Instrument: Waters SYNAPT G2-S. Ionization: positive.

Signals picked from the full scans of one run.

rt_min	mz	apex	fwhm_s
10.67	312.328	1.4e2	4
10.67	150.098	1.2e2	4
10.67	151.092	1.2e2	5
10.67	171.096	1.0e2	4
10.68	338.346	4.3e2	7
10.68	122.958	2.8e2	9
10.68	271.263	1.7e2	5
10.68	337.255	3.8e2	8
10.68	339.160	3.4e2	8
10.68	284.295	2.7e2	9
10.68	265.179	2.6e2	5
10.68	228.193	2.3e2	2
10.68	138.967	2.2e2	10
10.68	327.231	1.9e2	3
10.68	167.982	1.7e2	10
10.68	230.888	1.4e2	4
10.69	372.336	3.6e2	4
10.69	786.315	2.0e2	2
10.69	271.153	1.9e2	4
10.69	411.151	1.9e2	8
10.69	159.111	1.8e2	8
10.69	142.980	1.8e2	3
10.69	94.959	1.7e2	4
10.70	165.985	2.9e2	2
10.70	239.103	2.9e2	2
10.70	149.055	2.8e2	7
10.70	371.187	2.7e2	5
10.70	395.175	2.6e2	5
10.70	242.281	2.3e2	4
10.70	147.112	1.7e2	15
10.70	350.992	1.4e2	3
10.71	394.319	3.9e2	4
10.71	140.991	3.2e2	17
10.71	263.163	2.3e2	3
10.71	373.194	2.3e2	4
10.71	350.262	2.3e2	7
10.71	215.887	2.0e2	7
10.71	142.960	1.8e2	6
10.71	335.222	1.6e2	6
10.71	395.212	1.6e2	12
10.71	289.143	1.1e2	4
10.72	194.114	4.2e2	17
10.72	210.190	2.9e2	8
10.72	614.468	2.6e2	4
10.72	261.106	2.4e2	4
10.72	213.885	2.4e2	13
10.72	700.458	1.6e2	5
10.73	233.076	3.2e2	4
10.73	358.180	3.1e2	7
10.73	107.079	2.6e2	15
10.73	101.958	2.5e2	15
10.73	332.318	2.4e2	4
10.73	163.034	2.1e2	8
10.73	151.107	1.3e2	4
10.74	350.258	4.3e2	4
10.74	460.210	2.8e2	4
10.74	295.194	2.7e2	5
10.74	197.125	2.2e2	25
10.74	174.988	2.0e2	4
10.74	251.160	1.9e2	4
10.74	163.071	1.9e2	45
10.74	109.963	1.1e2	3
10.74	124.082	3.5e2	9
10.74	205.119	2.3e2	10
10.74	117.953	2.1e2	18
10.74	192.181	1.8e2	4
10.74	395.171	1.8e2	6
10.74	372.194	1.5e2	4
10.74	281.210	1.4e2	5
10.75	158.092	2.4e2	11
10.75	295.190	2.3e2	6
10.75	183.075	2.2e2	5
10.75	177.159	2.2e2	12
10.75	167.139	1.8e2	6
10.75	145.095	1.6e2	18
10.75	185.111	9.2e1	8
10.76	309.207	2.7e2	9
10.76	170.092	2.4e2	12
10.76	123.111	2.1e2	4
10.76	257.150	1.8e2	7
10.76	255.138	1.8e2	4
10.76	167.982	1.7e2	10
10.76	112.949	1.6e2	6
10.76	115.973	1.4e2	12
10.76	98.979	1.2e2	4
10.77	103.949	4.4e2	5
10.77	109.095	2.8e2	9
10.77	381.186	2.7e2	13
10.77	253.180	2.2e2	4
10.77	114.086	2.1e2	4
10.77	411.207	2.0e2	7
10.77	281.097	1.7e2	9
10.77	635.200	1.7e2	7
10.77	414.145	1.5e2	8
10.77	167.087	1.5e2	4
10.77	345.211	1.3e2	7
10.77	457.286	1.3e2	11
10.78	261.110	4.0e2	16
10.78	785.311	2.8e2	8
10.78	235.132	2.2e2	8
10.78	135.074	2.0e2	11
10.78	429.250	1.8e2	18
10.78	307.231	1.4e2	4
10.78	122.065	1.4e2	4
10.78	139.107	1.3e2	4
10.81	378.178	3.9e2	4
10.81	329.214	2.8e2	4
10.81	344.320	2.8e2	4
10.81	267.156	2.5e2	8
10.81	163.143	1.9e2	11
10.81	295.200	1.6e2	9
10.82	171.144	4.5e2	6
10.82	214.250	4.1e2	6
10.82	245.077	2.6e2	6
10.82	281.102	2.6e2	11
10.82	257.100	2.5e2	10
10.82	476.181	2.2e2	12
10.82	265.180	2.1e2	4
10.82	191.101	2.1e2	7
10.82	349.143	1.3e2	7
10.82	126.096	1.2e2	6
10.83	207.172	3.3e2	8
10.83	173.150	2.8e2	2
10.83	415.132	2.5e2	7
10.83	152.998	2.5e2	10
10.83	140.985	1.8e2	3
10.83	104.003	1.7e2	7
10.83	251.163	9.5e1	5
10.84	256.084	3.3e2	4
10.84	285.105	2.8e2	6
10.84	175.108	2.1e2	16
10.84	337.260	2.0e2	11
10.84	138.097	1.3e2	2
10.84	214.915	1.3e2	3
10.85	261.106	3.9e2	4
10.85	218.153	2.8e2	13
10.85	250.181	2.7e2	6
10.85	197.080	2.5e2	7
10.85	364.080	1.7e2	4
10.85	279.232	1.6e2	7
10.85	343.342	1.4e2	3
10.85	114.960	1.4e2	9
10.85	78.993	2.5e2	3
10.85	155.065	2.2e2	6
10.85	136.081	1.4e2	4
10.87	198.182	3.2e2	5
10.87	355.215	3.1e2	7
10.87	156.884	2.1e2	6
10.87	195.135	2.0e2	5
10.87	183.098	1.4e2	11
10.88	149.127	4.4e2	8
10.88	89.053	3.2e2	5
10.88	151.091	3.1e2	5
10.88	165.985	2.9e2	8
10.88	431.306	2.2e2	5
10.88	231.137	1.9e2	4
10.88	282.281	1.8e2	11
10.88	247.166	1.6e2	11
10.88	143.975	1.6e2	9
10.88	112.961	1.6e2	27
10.88	181.155	1.4e2	7
10.88	441.312	1.2e2	9
10.90	177.123	4.0e2	5
10.90	345.207	2.9e2	7
10.90	250.176	2.2e2	6
10.90	230.889	1.7e2	19
10.90	274.073	1.4e2	4
10.90	488.312	1.3e2	5
10.90	251.202	1.3e2	12
10.91	253.215	4.4e2	6
10.91	230.121	2.8e2	3
10.91	199.177	2.6e2	8
10.91	277.178	2.5e2	8
10.91	163.034	2.5e2	7
10.91	177.110	2.2e2	7
10.91	127.974	2.0e2	8
10.91	105.063	1.8e2	40
10.91	125.090	1.8e2	16
10.91	195.119	1.6e2	9
10.92	358.177	3.7e2	11
10.92	310.236	3.3e2	3
10.92	517.268	2.4e2	9
10.92	77.032	2.3e2	11
10.92	192.180	2.1e2	5
10.92	839.330	1.7e2	11
10.92	193.097	1.6e2	3
10.92	326.216	1.5e2	7
10.92	125.958	1.5e2	7
10.92	297.242	1.4e2	14
10.92	126.098	1.3e2	3
10.93	165.987	4.3e2	8
10.93	516.255	4.0e2	4
10.93	413.279	3.9e2	6
10.93	109.095	3.5e2	6
10.93	183.108	3.2e2	8
10.93	221.151	2.6e2	12
10.93	315.178	1.5e2	10
10.93	183.170	1.5e2	3
10.93	267.084	1.4e2	4
10.93	233.079	1.3e2	7
10.93	291.156	1.1e2	4
10.94	153.123	4.6e2	3
10.94	516.263	4.1e2	8
10.94	182.186	4.1e2	8
10.94	228.268	3.4e2	8
10.94	167.015	1.8e2	9
10.94	750.372	1.7e2	9
10.94	205.156	1.2e2	9
10.94	269.172	1.0e2	5
10.96	381.268	4.0e2	12
10.96	236.163	2.8e2	9
10.96	350.257	2.6e2	10
10.96	195.026	2.5e2	5
10.96	349.142	2.5e2	6
10.96	413.226	1.7e2	7
10.96	275.162	1.1e2	8
10.97	237.145	4.0e2	6
10.97	317.211	3.0e2	4
10.97	811.356	2.8e2	6
10.97	827.326	2.8e2	8
10.97	436.360	2.3e2	11
10.97	239.162	1.9e2	12
10.97	335.226	1.7e2	6
10.97	311.186	1.6e2	8
10.97	195.098	1.6e2	14
10.97	118.079	1.4e2	8
10.97	448.267	1.3e2	8
10.98	122.958	4.3e2	10
10.98	241.067	2.6e2	10
10.98	245.150	2.6e2	18
10.98	377.174	2.3e2	5
10.98	297.219	2.2e2	17
10.98	277.216	1.8e2	19
10.98	199.146	1.7e2	20
10.98	329.253	1.7e2	10
10.98	137.091	1.4e2	12
10.98	282.278	1.1e2	13
10.98	313.910	1.0e2	10
11.02	122.065	3.9e2	9
11.02	163.094	3.1e2	9
11.02	126.096	3.1e2	6
11.02	125.101	3.0e2	19
11.02	109.069	2.6e2	9
11.02	273.163	2.5e2	8
11.02	171.096	2.4e2	18
11.02	395.219	2.2e2	7
11.02	140.076	2.1e2	9
11.02	159.112	2.0e2	25
11.02	109.963	1.8e2	26
11.02	205.118	1.4e2	8
11.02	126.966	1.3e2	10
11.04	137.036	3.9e2	37
11.04	213.887	3.8e2	8
11.04	381.176	2.8e2	7
11.04	453.220	2.7e2	22
11.04	174.144	2.5e2	20
11.04	321.134	2.4e2	9
11.04	165.123	2.0e2	8
11.04	138.966	1.8e2	19
11.04	289.180	1.6e2	11
11.04	93.062	1.6e2	13
11.04	576.318	1.5e2	18
11.04	148.082	1.4e2	12
11.06	307.190	4.4e2	23
11.06	105.947	3.1e2	9
11.06	365.195	2.7e2	11
11.06	339.255	2.2e2	4
11.06	452.186	2.2e2	9
11.06	395.177	2.1e2	17
11.06	284.295	1.7e2	13
11.08	244.226	4.3e2	4
11.08	236.170	2.5e2	5
11.08	350.261	2.3e2	9
11.08	227.199	2.2e2	12
11.08	414.146	2.1e2	10
11.08	266.208	1.8e2	5
11.08	381.138	1.6e2	8
11.09	395.214	4.1e2	4
11.09	81.063	2.3e2	20
11.09	325.200	2.2e2	11
11.09	177.160	2.1e2	13
11.09	279.194	1.8e2	27
11.09	170.091	1.7e2	10
11.11	261.110	3.6e2	11
11.11	209.151	3.4e2	27
11.11	250.179	2.2e2	10
11.11	167.981	2.1e2	13
11.11	339.167	2.0e2	15
11.11	284.192	2.0e2	12
11.11	127.974	1.8e2	29
11.11	131.080	1.6e2	31
11.11	179.139	1.5e2	14
11.11	245.880	1.5e2	11
11.12	312.328	3.2e2	4
11.12	213.144	2.7e2	15
11.12	157.078	2.6e2	6
11.12	199.177	2.1e2	11
11.12	142.981	2.0e2	13
11.12	181.117	2.0e2	13
11.13	223.108	3.2e2	11
11.13	356.356	2.6e2	4
11.13	237.183	2.4e2	17
11.13	281.209	2.2e2	7
11.13	329.212	1.9e2	19
11.15	113.054	3.2e2	36
11.15	133.096	2.1e2	11
11.15	88.995	1.6e2	13
11.15	92.960	1.4e2	16
11.15	307.134	1.4e2	8
11.15	125.980	1.2e2	6
11.18	689.213	4.2e2	6
11.18	375.222	4.0e2	6
11.18	293.152	1.8e2	11
11.18	581.283	1.7e2	19
11.18	215.138	1.1e2	13
11.18	152.997	1.0e2	11
11.20	322.920	4.5e2	5
11.20	413.298	4.2e2	26
11.20	98.977	3.9e2	9
11.20	247.166	3.2e2	6
11.20	215.103	2.6e2	9
11.20	187.144	2.3e2	29
11.20	101.958	2.2e2	17
11.20	139.093	2.2e2	9
11.20	259.168	2.1e2	23
11.20	147.112	1.9e2	17
11.20	117.064	1.9e2	20
11.20	398.169	1.7e2	10
11.20	114.085	1.7e2	20
11.20	305.214	1.6e2	8
11.20	222.126	1.3e2	10
11.24	367.268	3.8e2	6
11.24	179.102	2.9e2	11
11.24	193.156	2.3e2	11
11.24	170.092	2.2e2	10
11.24	123.086	1.9e2	10
11.24	114.095	1.9e2	10
11.24	132.050	1.5e2	20
11.24	219.135	1.2e2	12
11.26	227.200	4.1e2	4
11.26	460.203	2.1e2	10
11.26	312.330	2.1e2	6
11.28	243.882	4.2e2	20
11.28	295.228	2.0e2	10
11.28	263.237	1.7e2	14
11.28	279.230	1.5e2	14
11.28	281.249	1.1e2	12
11.29	339.162	3.1e2	8
11.29	289.142	2.0e2	5
11.29	398.175	1.7e2	5
11.29	111.962	1.6e2	3
11.29	152.113	1.4e2	12
11.30	436.354	3.7e2	15
11.30	163.145	2.1e2	6
11.30	91.023	1.2e2	9
11.32	163.035	4.4e2	5
11.32	199.145	3.6e2	5
11.32	337.256	2.8e2	13
11.32	250.186	2.5e2	7
11.32	218.152	2.4e2	26
11.32	179.030	1.4e2	25
11.33	669.291	4.3e2	4
11.33	121.022	2.2e2	5
11.33	635.271	1.8e2	5
11.33	139.106	1.7e2	4
11.33	181.032	1.6e2	10
11.33	157.078	1.2e2	8
11.35	126.954	3.3e2	13
11.35	100.503	2.7e2	20
11.35	235.168	2.4e2	6
11.35	897.378	2.2e2	5
11.35	161.076	1.9e2	7
11.35	321.245	1.7e2	7
11.35	143.976	1.6e2	5
11.35	230.245	1.6e2	10
11.35	197.128	1.5e2	15
11.36	281.174	3.5e2	3
11.36	339.165	3.2e2	8
11.36	1053.456	3.0e2	6
11.36	102.948	2.5e2	55
11.36	165.108	2.2e2	19
11.36	112.961	2.0e2	11
11.36	257.135	2.0e2	6
11.37	430.310	4.4e2	5
11.37	365.207	3.3e2	5
11.37	140.990	3.1e2	22
11.37	441.306	2.8e2	29
11.37	283.081	2.7e2	4
11.37	132.050	2.5e2	6
11.37	149.127	2.5e2	20
11.37	431.304	2.4e2	5
11.37	181.155	2.4e2	3
11.37	241.068	2.3e2	10
11.37	215.887	2.1e2	9
11.37	167.983	1.7e2	9
11.37	109.963	1.3e2	6
11.38	268.100	3.1e2	3
11.38	88.995	2.6e2	8
11.38	121.095	1.8e2	35
11.38	385.170	1.8e2	13
